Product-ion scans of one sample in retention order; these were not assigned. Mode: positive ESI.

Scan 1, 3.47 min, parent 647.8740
peak_mz: [70.0267, 86.0610, 155.0559, 171.0535, 183.1278, 195.0928, 197.1068, 199.0864, 211.1232, 229.1356, 230.0954, 263.1241, 264.1267, 296.1825, 360.1819, 361.1856, 440.2436, 523.2853, 541.2955, 542.2980, 644.7834]
intensity: [7, 5, 8, 7, 9, 5, 6, 4, 8, 4, 5, 51, 10, 6, 100, 25, 6, 7, 13, 4, 4]

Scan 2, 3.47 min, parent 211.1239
peak_mz: [70.0264, 86.0610, 91.0201, 92.9854, 98.0266, 104.9792, 111.9947, 114.0594, 126.0502, 128.9407, 132.9805, 137.0421, 138.1004, 139.1043, 140.1165, 148.9874, 153.0401, 154.0478, 155.0571, 155.1277, 167.1291, 183.1267, 194.0977, 211.1243]
intensity: [46, 24, 7, 7, 57, 5, 11, 25, 8, 4, 7, 5, 75, 5, 5, 4, 13, 100, 6, 13, 5, 36, 11, 99]

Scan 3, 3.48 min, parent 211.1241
peak_mz: [70.0268, 71.0291, 72.0065, 86.0601, 91.0187, 92.9855, 98.0266, 99.0281, 104.9810, 110.0341, 111.9961, 114.0607, 122.9922, 125.0446, 127.0586, 134.9954, 135.0633, 138.0998, 139.1057, 148.9861, 153.0391, 154.0472, 155.0509, 155.1266, 166.0983, 183.1254, 194.0940, 211.1237]
intensity: [55, 4, 12, 19, 6, 7, 74, 6, 7, 5, 10, 30, 9, 8, 6, 5, 5, 89, 7, 7, 9, 100, 5, 9, 7, 40, 8, 80]

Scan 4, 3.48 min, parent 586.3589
peak_mz: [70.0264, 86.0607, 110.0396, 129.0733, 155.0567, 183.1262, 184.1302, 211.1239, 212.1271, 263.1237, 264.1252, 324.2168, 376.2137, 586.3582]
intensity: [16, 9, 5, 7, 4, 36, 5, 48, 6, 100, 18, 7, 5, 11]

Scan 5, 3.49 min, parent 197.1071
peak_mz: [70.0263, 72.0422, 72.8966, 92.9857, 98.0269, 98.9408, 100.0428, 116.9489, 118.9770, 124.0821, 124.9908, 126.0495, 132.9306, 136.9902, 137.0448, 141.1116, 153.0384, 154.0477, 155.0522, 169.1083, 180.0784, 195.0954, 197.1076]
intensity: [24, 9, 5, 7, 43, 9, 7, 5, 6, 47, 8, 5, 6, 6, 5, 9, 11, 100, 7, 22, 4, 5, 37]

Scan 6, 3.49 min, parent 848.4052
peak_mz: [70.0266, 115.0550, 120.0510, 143.0549, 155.0560, 171.0515, 181.0751, 189.0649, 199.0861, 209.0717, 226.0989, 227.0827, 235.0901, 244.1132, 263.1222, 268.1122, 341.1725, 342.1718, 360.1822, 361.1859, 434.1984, 502.7394, 526.2262, 663.8070, 664.3137, 664.8120, 677.8125, 848.4056]
intensity: [11, 9, 12, 7, 10, 13, 8, 21, 8, 13, 12, 11, 7, 9, 15, 8, 15, 7, 37, 12, 9, 7, 7, 12, 7, 7, 8, 100]

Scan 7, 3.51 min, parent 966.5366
peak_mz: [263.1239, 360.1823, 361.1852, 381.2052, 409.2014, 480.2779, 508.2733, 509.2762, 607.3445]
intensity: [17, 100, 22, 6, 17, 5, 20, 5, 8]

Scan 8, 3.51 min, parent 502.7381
peak_mz: [70.0265, 120.0503, 121.0542, 287.1250, 323.1564, 349.6539, 358.6588, 359.1601, 371.6677, 380.6723, 384.1835, 396.6938, 397.1967, 407.1875, 407.6877, 408.1873, 420.1497, 420.1957, 420.6966, 429.2013, 429.7027, 430.2032, 474.1954, 480.7242, 481.2240, 493.7307, 494.2326, 502.7369]
intensity: [10, 70, 6, 13, 13, 8, 17, 10, 15, 13, 10, 15, 14, 52, 29, 8, 6, 17, 10, 85, 55, 15, 9, 19, 16, 8, 6, 100]

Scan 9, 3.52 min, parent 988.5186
peak_mz: [189.0648, 263.1235, 360.1818, 361.1851, 362.1877, 381.2032, 409.2015, 508.2719, 509.2765, 607.3417, 841.4504, 944.4922, 960.4570, 961.4599, 962.4600, 988.5173]
intensity: [2, 7, 38, 10, 2, 2, 4, 6, 2, 3, 3, 2, 12, 7, 2, 100]

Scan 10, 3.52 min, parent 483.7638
peak_mz: [70.0267, 86.0610, 120.0499, 140.0429, 169.1094, 170.1127, 185.0711, 195.0919, 197.1069, 198.1115, 263.1234, 264.1262, 268.1887, 292.1171, 294.1686, 296.1832, 297.1878, 310.1265, 360.1817, 361.1855, 367.2630, 381.2046, 382.2079, 393.2425, 395.2571, 396.2605, 409.2009, 410.2035]
intensity: [26, 5, 9, 17, 54, 10, 15, 7, 46, 8, 100, 16, 5, 13, 9, 57, 13, 22, 66, 22, 12, 29, 8, 15, 50, 14, 30, 12]

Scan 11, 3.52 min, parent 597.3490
peak_mz: [70.0264, 84.0081, 86.0610, 101.0399, 116.0401, 120.0505, 136.0493, 169.1096, 171.0514, 183.1275, 189.0645, 226.0999, 227.0840, 242.1321, 244.1103, 263.1235, 297.1794, 298.1637, 342.1705, 345.7032, 397.2375, 455.2625, 496.3080, 497.3111, 502.7345, 503.2380, 583.3227, 593.3643]
intensity: [50, 24, 43, 22, 97, 52, 22, 25, 28, 30, 42, 66, 80, 26, 21, 40, 22, 34, 72, 28, 73, 37, 100, 54, 39, 23, 42, 41]

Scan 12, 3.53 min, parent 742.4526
peak_mz: [86.0609, 120.0506, 127.0572, 155.0559, 183.1266, 184.1294, 211.1242, 212.1276, 217.1147, 231.1522, 245.1107, 263.1234, 274.1395, 284.1244, 302.1370, 324.2172, 370.2046, 371.2006, 399.1954, 441.3012, 442.3049, 484.2882, 512.2835, 513.2865, 597.3734, 625.3713, 626.3723, 742.4518]
intensity: [9, 11, 20, 54, 80, 11, 100, 14, 15, 34, 15, 9, 10, 26, 22, 38, 12, 17, 26, 73, 20, 23, 26, 10, 15, 27, 13, 28]

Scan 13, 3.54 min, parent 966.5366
peak_mz: [263.1235, 360.1826, 361.1856, 381.2047, 409.2012, 480.2774, 508.2727, 509.2759, 607.3443]
intensity: [16, 100, 23, 5, 15, 5, 20, 6, 7]

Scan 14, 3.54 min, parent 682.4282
peak_mz: [70.0264, 86.0608, 183.1269, 185.1423, 211.1243, 213.1393, 229.1366, 231.1524, 232.1548, 245.1106, 270.1678, 324.2168, 404.7206, 405.2200, 441.3014, 455.2605, 461.2650, 461.7626, 462.2715, 510.7991, 511.3006, 511.8013, 553.3432, 567.3414, 567.8435, 568.3466, 623.8869, 624.3855]
intensity: [27, 59, 51, 90, 67, 49, 74, 100, 14, 22, 15, 34, 20, 15, 63, 16, 30, 20, 26, 70, 58, 20, 16, 45, 31, 22, 19, 17]

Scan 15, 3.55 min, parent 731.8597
peak_mz: [70.0261, 120.0506, 129.0731, 166.0614, 209.0714, 217.1142, 226.1367, 245.1105, 263.1235, 264.1267, 326.1601, 340.1228, 389.2083, 487.1989, 622.0309, 644.0104, 714.3846, 715.3841]
intensity: [9, 6, 4, 10, 5, 19, 21, 5, 100, 18, 6, 10, 4, 5, 7, 8, 15, 8]

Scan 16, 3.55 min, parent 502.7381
peak_mz: [70.0265, 120.0500, 129.0723, 167.0571, 183.1264, 188.0486, 205.0768, 211.1245, 229.1358, 263.1230, 266.0995, 302.1376, 303.1404, 351.1923, 352.1956, 358.6581, 360.1785, 379.1887, 380.6715, 382.1320, 407.1866, 407.6902, 420.1998, 420.7021, 429.2021, 429.7024, 450.2624, 502.7368]
intensity: [41, 61, 20, 42, 65, 15, 15, 17, 25, 28, 55, 100, 17, 92, 22, 15, 20, 25, 17, 18, 19, 19, 16, 15, 54, 29, 16, 50]

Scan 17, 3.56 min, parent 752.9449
peak_mz: [263.1234, 264.1259, 360.1820, 361.1852, 362.1871, 638.3519, 751.4377]
intensity: [33, 6, 100, 25, 4, 4, 4]

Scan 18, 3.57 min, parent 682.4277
peak_mz: [70.0261, 86.0607, 155.0562, 169.1103, 171.0515, 183.1264, 185.1426, 197.1073, 211.1246, 213.1395, 229.1360, 231.1518, 263.1234, 270.1665, 324.2159, 360.1810, 404.7189, 405.2216, 441.3026, 461.2635, 462.2705, 510.7981, 511.3009, 511.8015, 553.3465, 567.3425, 567.8430, 623.8839]
intensity: [31, 62, 20, 18, 21, 37, 81, 17, 39, 53, 47, 100, 30, 15, 28, 36, 31, 15, 49, 26, 21, 65, 60, 15, 14, 50, 21, 19]

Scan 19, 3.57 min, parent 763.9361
peak_mz: [70.0267, 86.0609, 126.0258, 183.1271, 211.1241, 263.1241, 264.1254, 308.1830, 360.1824, 361.1859, 707.3923, 707.8943, 708.3953, 708.8952, 763.9344]
intensity: [7, 5, 5, 21, 18, 26, 4, 5, 100, 23, 42, 33, 22, 6, 19]

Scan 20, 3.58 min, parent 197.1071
peak_mz: [70.0264, 72.0425, 72.8977, 98.0262, 100.0416, 111.9950, 116.9529, 124.0826, 124.9896, 125.0853, 132.9297, 137.0426, 141.1126, 146.9937, 150.9432, 151.0593, 151.0960, 153.0423, 154.0477, 155.0544, 169.1104, 180.0801, 195.0946, 197.1081]
intensity: [42, 6, 5, 51, 19, 7, 9, 46, 10, 6, 6, 8, 21, 5, 7, 5, 5, 12, 100, 7, 25, 13, 13, 46]

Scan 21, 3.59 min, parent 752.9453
peak_mz: [263.1237, 264.1269, 360.1823, 361.1852, 638.3509, 751.4377]
intensity: [31, 5, 100, 25, 4, 5]

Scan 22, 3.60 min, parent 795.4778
peak_mz: [70.0264, 86.0610, 169.1089, 183.1261, 197.1081, 199.0870, 209.0714, 211.1241, 227.0852, 231.1521, 280.1506, 308.1490, 324.2166, 326.1606, 393.2412, 421.2385, 439.2493, 441.3007, 478.2619, 496.2716, 566.3167, 566.8197, 614.8438, 680.3925, 680.8932, 736.9365, 737.4392, 795.4750]
intensity: [21, 42, 20, 40, 22, 30, 31, 47, 31, 92, 55, 25, 27, 49, 37, 30, 43, 63, 35, 26, 22, 20, 20, 30, 23, 23, 19, 100]

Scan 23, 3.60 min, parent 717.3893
peak_mz: [70.0266, 120.0506, 169.1090, 189.0653, 197.1068, 245.0963, 246.0990, 292.1161, 296.1833, 310.1275, 342.1701, 355.1498, 381.2037, 382.2085, 409.2001, 410.2047, 455.2596, 472.2868, 480.2774, 508.2721, 509.2754, 555.3270, 583.3218, 584.3254, 585.3242, 607.3433, 608.3453, 682.3950]
intensity: [6, 5, 18, 8, 8, 100, 11, 7, 5, 15, 15, 5, 27, 7, 58, 13, 16, 6, 13, 49, 15, 8, 51, 20, 5, 14, 6, 6]

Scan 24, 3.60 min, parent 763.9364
peak_mz: [70.0264, 86.0604, 126.0259, 183.1267, 211.1236, 263.1233, 264.1282, 308.1849, 360.1822, 361.1858, 382.1656, 658.8639, 659.3665, 707.3919, 707.8934, 708.3959, 708.8945, 763.9346]
intensity: [7, 7, 4, 19, 19, 30, 5, 4, 100, 25, 6, 5, 4, 45, 39, 24, 7, 23]

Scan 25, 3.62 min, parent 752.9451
peak_mz: [263.1236, 264.1268, 360.1824, 361.1856, 751.4383]
intensity: [37, 6, 100, 26, 5]

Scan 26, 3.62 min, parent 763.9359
peak_mz: [70.0267, 86.0608, 126.0259, 183.1271, 189.0655, 211.1245, 212.1276, 263.1241, 264.1265, 360.1818, 361.1860, 382.1648, 658.8642, 707.3927, 707.8946, 708.3964, 708.8964, 763.9343]
intensity: [8, 5, 7, 22, 5, 24, 4, 28, 6, 100, 24, 5, 4, 46, 39, 17, 8, 21]

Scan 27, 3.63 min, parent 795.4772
peak_mz: [70.0266, 86.0608, 120.0513, 155.0569, 169.1099, 171.0474, 183.1261, 189.0653, 197.1061, 199.0872, 209.0716, 211.1235, 227.0846, 231.1521, 263.1258, 280.1509, 308.1477, 324.2149, 326.1631, 360.1801, 393.2398, 421.2343, 439.2507, 441.3000, 478.2615, 615.3398, 737.4347, 795.4783]
intensity: [40, 70, 41, 42, 45, 40, 56, 54, 31, 50, 31, 58, 62, 100, 24, 41, 26, 25, 32, 25, 44, 27, 34, 52, 26, 29, 31, 96]

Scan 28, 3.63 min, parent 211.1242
peak_mz: [70.0265, 72.0061, 82.0298, 86.0607, 92.9865, 98.0261, 110.0395, 111.9961, 114.0607, 116.9824, 126.0483, 126.0988, 130.9993, 137.0430, 138.0998, 139.0942, 148.9818, 149.0309, 153.0405, 154.0479, 155.0492, 155.1297, 156.0553, 183.1254, 194.0957, 211.1245]
intensity: [81, 13, 8, 33, 6, 74, 6, 12, 49, 6, 7, 6, 5, 10, 61, 5, 5, 5, 23, 100, 8, 28, 6, 29, 17, 76]

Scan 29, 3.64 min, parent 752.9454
peak_mz: [263.1237, 264.1271, 360.1819, 361.1853, 751.4384]
intensity: [38, 6, 100, 24, 5]

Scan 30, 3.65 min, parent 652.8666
peak_mz: [70.0263, 86.0607, 116.0396, 120.0501, 169.1096, 197.1074, 226.1000, 227.0846, 242.1313, 245.1054, 292.1157, 296.1843, 310.1276, 342.1703, 381.2047, 382.2081, 409.2008, 410.2041, 427.2636, 455.2599, 456.2651, 472.2874, 480.2770, 508.2733, 509.2765, 583.3225, 584.3260, 607.3425]
intensity: [15, 16, 40, 17, 63, 20, 30, 27, 16, 21, 19, 18, 44, 49, 59, 14, 100, 26, 19, 46, 13, 17, 25, 86, 29, 75, 33, 25]

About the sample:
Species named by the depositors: Skin microbe isolates
Acquired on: impact HD
Extract: SPE HLB, 100% MeOH elution
Material: culture extract of skin isolate
Medium: TSB
Setting: human skin isolate
Study: Human Skin Microbiome Isolates
Accession: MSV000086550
